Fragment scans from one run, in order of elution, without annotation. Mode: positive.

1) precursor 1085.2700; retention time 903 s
strong (>30%): 1085.2843
medium (5-30%): 263.1126 370.9717 428.1249 656.3066 706.2534 866.5609 955.9698

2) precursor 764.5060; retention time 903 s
strong (>30%): 233.1722 248.9855 259.0992 300.0800 300.0902 301.1365 318.9525 354.9887 367.2320 373.7661 439.2967 447.2830 470.1268 532.6577 581.2613 596.2325 628.7523 648.7817 668.2258 679.4520 682.9365 703.5927 719.4739 720.5574

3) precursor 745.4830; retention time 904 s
strong (>30%): 745.4913
medium (5-30%): 127.0715 178.0428 237.1175 340.0020 380.2223 400.9988 405.0049 478.4037 532.2373 616.4502 643.0877 644.3619 660.3528 699.4515 700.4409 705.4957

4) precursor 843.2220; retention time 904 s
strong (>30%): 100.1136 843.2182
medium (5-30%): 309.2342 443.5319 587.9912 618.8835 633.2098 658.4853 687.4814 698.5064 701.4804 730.4725 740.9760 761.4198 761.5884 761.9717 798.6391

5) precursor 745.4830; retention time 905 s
strong (>30%): 237.1185 644.3471 661.4920 706.2513 729.8418
medium (5-30%): 238.9770 296.1058 309.2707 343.8289 416.3174 475.0988 541.9206 547.3235 563.3452 583.8860 625.8953 700.3701 707.5209 716.1266

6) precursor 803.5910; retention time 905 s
strong (>30%): 803.5894
medium (5-30%): 99.0823 177.1184 327.1019 359.0513 385.0831 438.9852 472.2216 527.5144 658.9423 705.3307 717.5394 721.8820 739.4542 741.6400 751.0115 766.5456 768.5999 775.1791 775.4861 790.0483 799.7675

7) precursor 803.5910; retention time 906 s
strong (>30%): 803.5878
medium (5-30%): 282.0513 309.2268 315.1949 426.0532 439.9382 448.0971 480.9712 538.7134 544.7834 579.4521 601.3471 606.5536 647.3960 665.8319 732.6351 786.6449 787.5755 789.4526

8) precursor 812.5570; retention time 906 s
strong (>30%): 165.0938 591.3867 649.0522 651.9646 673.6059 771.5037 777.5262
medium (5-30%): 163.1106 168.0300 175.1353 235.1564 243.9691 251.0638 277.1787 301.2574 366.0941 465.2635 558.4630 727.3671 731.9637 763.4673

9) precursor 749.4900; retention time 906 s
strong (>30%): 231.1985 269.2498 349.1789 476.2250 485.3437 496.3422 521.7361 550.3698 568.8977 629.7679 662.4547 675.4719 687.6325 703.1197 732.4791

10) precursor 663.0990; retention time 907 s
strong (>30%): 270.1190 607.4233
medium (5-30%): 149.0214 346.0825 413.2931 465.1771 490.9353 510.2071 513.1929 533.0173 551.3383 607.4004 608.4108 612.3926 627.4352 656.2953

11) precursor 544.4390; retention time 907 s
strong (>30%): 89.0523 122.1078 217.0606 314.9808 319.0984 342.1353 373.0024 463.1925 495.7115 499.2539 503.4557 517.3212 534.9357

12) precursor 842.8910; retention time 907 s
strong (>30%): 842.8964
medium (5-30%): 115.0768 178.0618 306.0223 387.2495 409.0370 433.3507 484.3677 546.3430 587.3948 604.4156 627.6454 688.5662 743.5154 760.9565 797.5771 798.6235

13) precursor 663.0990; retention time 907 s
strong (>30%): 115.0843 255.0325 269.0417 325.0896 369.3618 418.3195 495.9284 540.3511 551.3184 607.3913 620.9895 641.1261 646.0338

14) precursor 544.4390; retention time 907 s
strong (>30%): 203.0230 231.1104 249.0643 415.0019 446.0698 503.1500 503.4437
medium (5-30%): 161.0442 309.1076

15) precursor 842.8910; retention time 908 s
strong (>30%): 115.0771 159.0374 279.1764 403.1056 435.3606 538.5338 605.3893 700.7068 713.1679 730.8168 732.1769 784.6942 802.5271 825.7731 827.5073 828.7610

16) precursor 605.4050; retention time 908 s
strong (>30%): 107.9742 161.0648 239.1492 369.2131 385.1882 419.1966 438.2507 460.1443 490.0737
medium (5-30%): 256.2775 439.2599 446.2194 577.4210

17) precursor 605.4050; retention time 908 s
strong (>30%): 239.1584 256.2379 327.2298 412.9579 449.2134 496.0204 516.3945 531.2335 532.7669 568.3759 587.2344

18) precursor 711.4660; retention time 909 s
strong (>30%): 711.4644
medium (5-30%): 289.1473 440.0970 447.1469 572.8427 670.4801 676.5172
weak (<5%): 344.1730 359.2220 423.1246 453.3087 589.9296

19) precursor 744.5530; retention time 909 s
strong (>30%): 73.0290 167.9186 168.9723 195.0013 234.1477 243.0384 250.1488 299.8895 307.2422 308.2882 317.1315 335.2759 423.0573 628.5329 662.9832 716.4663 717.4744 725.4916 726.7642 727.4797 738.1625

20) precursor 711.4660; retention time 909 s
strong (>30%): 711.4728
medium (5-30%): 383.0728 498.1270 563.0929 666.5532 676.5543
weak (<5%): 281.0529 346.9575 348.0607 374.3105 649.4557 679.4575 687.2188 706.9687

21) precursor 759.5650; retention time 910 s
strong (>30%): 759.5755
medium (5-30%): 100.1133 267.1751 283.2945 294.9473 366.1730 505.0881
weak (<5%): 187.0951 195.8040 223.0630 262.1618 275.1706 275.8542 504.0966 560.3869 669.4205 714.4431 731.1427 732.4460 742.0923

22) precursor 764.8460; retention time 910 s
strong (>30%): 764.8481
medium (5-30%): 297.1077
weak (<5%): 108.0843 115.0756 318.8986 505.9095 531.3750 532.1509 548.3478 590.4028 650.1931 682.4585 746.5567

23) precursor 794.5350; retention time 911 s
strong (>30%): 667.7705 794.5397
medium (5-30%): 97.1008 173.1148 214.1390 385.1218 397.8479 401.3166 412.7281 429.0284 501.9085 613.2538 616.4081 625.4943 698.9745 749.5277 762.2110 766.5325 772.2037 772.5649

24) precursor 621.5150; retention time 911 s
strong (>30%): 125.9359 142.9650 270.1851 296.9771 299.1310 345.1963 393.2475 418.9837 469.4596 536.9485 581.3989 582.2474 603.3096

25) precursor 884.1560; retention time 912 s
strong (>30%): 884.1615
medium (5-30%): 100.1122 249.1483 251.0540 512.3146 725.4810 790.3784 842.9905 843.9929 866.6592
weak (<5%): 319.1470 461.0519 501.3809 606.4697 709.8115 816.5681 833.5497

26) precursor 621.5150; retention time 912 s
strong (>30%): 111.0776 177.1592 215.0501 233.0168 277.2936 313.1978 317.1372 428.3646 439.2354 451.2918 585.5156 593.3554 603.4210

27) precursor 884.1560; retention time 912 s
strong (>30%): 884.1634
medium (5-30%): 305.2059 349.2334 544.3618 627.3465 756.5073 838.5383 851.1081 859.5778
weak (<5%): 559.1863 595.1459 849.6332

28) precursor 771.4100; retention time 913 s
strong (>30%): 231.1370 311.0381 311.1558 315.0353 474.4514 491.4630 495.3689 533.3422 551.9639 567.8560 589.3470 610.1650 754.4787

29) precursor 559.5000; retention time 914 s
strong (>30%): 339.0515 401.1780 449.9877 518.4618 518.4965 531.2580
medium (5-30%): 502.2714

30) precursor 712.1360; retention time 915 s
strong (>30%): 107.0815 223.8121 309.2568 333.3507 346.1478 358.2926 393.2219 494.8304 513.0242 519.3089 544.2870 586.0296 663.5329 672.4255 697.3073 699.0296

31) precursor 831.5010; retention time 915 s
strong (>30%): 109.0956 158.9686 159.1048 221.0849 355.0616 355.0769 482.3209 560.8873 604.5021 641.4372 643.0834 699.4654 747.0279 747.5841 771.6779 772.5071 774.4189 787.1146 820.6833 829.6046 831.5058

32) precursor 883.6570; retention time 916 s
strong (>30%): 883.6579
medium (5-30%): 115.0861 206.1380 263.1663 387.9225 462.1677 477.1970 557.3560 663.4249 728.2190 745.8395 749.2355 791.8928 801.9648 807.5019 825.6615 827.5650 842.9669

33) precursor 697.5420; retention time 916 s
strong (>30%): 697.5494
medium (5-30%): 80.9549 353.1635 369.3561 381.3008 392.8508 490.6834 492.2939 496.3084 584.3517 599.5248 608.3624 623.0558 657.5043 675.1940 695.2094

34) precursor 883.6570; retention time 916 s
strong (>30%): 883.6463
medium (5-30%): 301.2050 343.1325 389.2403 504.3062 760.9583 799.2495 866.2892

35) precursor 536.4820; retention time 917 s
strong (>30%): 210.1504
medium (5-30%): 100.1136 111.0446 111.0532 128.0766 129.0575 211.1562 231.0900 317.0693 341.0105 371.1681 379.1206
weak (<5%): 128.0618 128.0697 183.1595 281.0506 290.9762 415.0533 496.2993

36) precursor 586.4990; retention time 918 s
strong (>30%): 372.2437 444.2275 504.9499 586.4924
medium (5-30%): 177.1120 179.0712 202.1008 333.1615 431.2932 436.4000 455.2832 481.3630 519.2228 540.3182 568.5208

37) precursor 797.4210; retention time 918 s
strong (>30%): 217.0508 280.1282 332.2296 351.2149 361.2257 403.2688 412.2658 540.8491 583.8967 709.4826 756.8968 774.8599 780.5176

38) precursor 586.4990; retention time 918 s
strong (>30%): 134.0920 149.0538 292.9437 298.9590 330.0546 361.0023 371.1649 504.9668 505.8505 527.4439 559.3668

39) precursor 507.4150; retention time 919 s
strong (>30%): 213.0160 229.1446 247.0940 297.3008 306.1435 416.2277 425.3083

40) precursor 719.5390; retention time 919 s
strong (>30%): 155.0127 201.0802 283.2535 301.0722 313.0240 441.3052 460.7697 516.9246 537.1918 540.8555 573.5712 605.2959 675.6463 714.6431 716.5428

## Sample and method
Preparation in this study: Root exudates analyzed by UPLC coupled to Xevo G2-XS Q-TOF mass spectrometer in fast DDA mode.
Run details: run type: pooled QC
Project: CoverCrop RootExudates LCMS/MS DDA
Keywords: cover crops
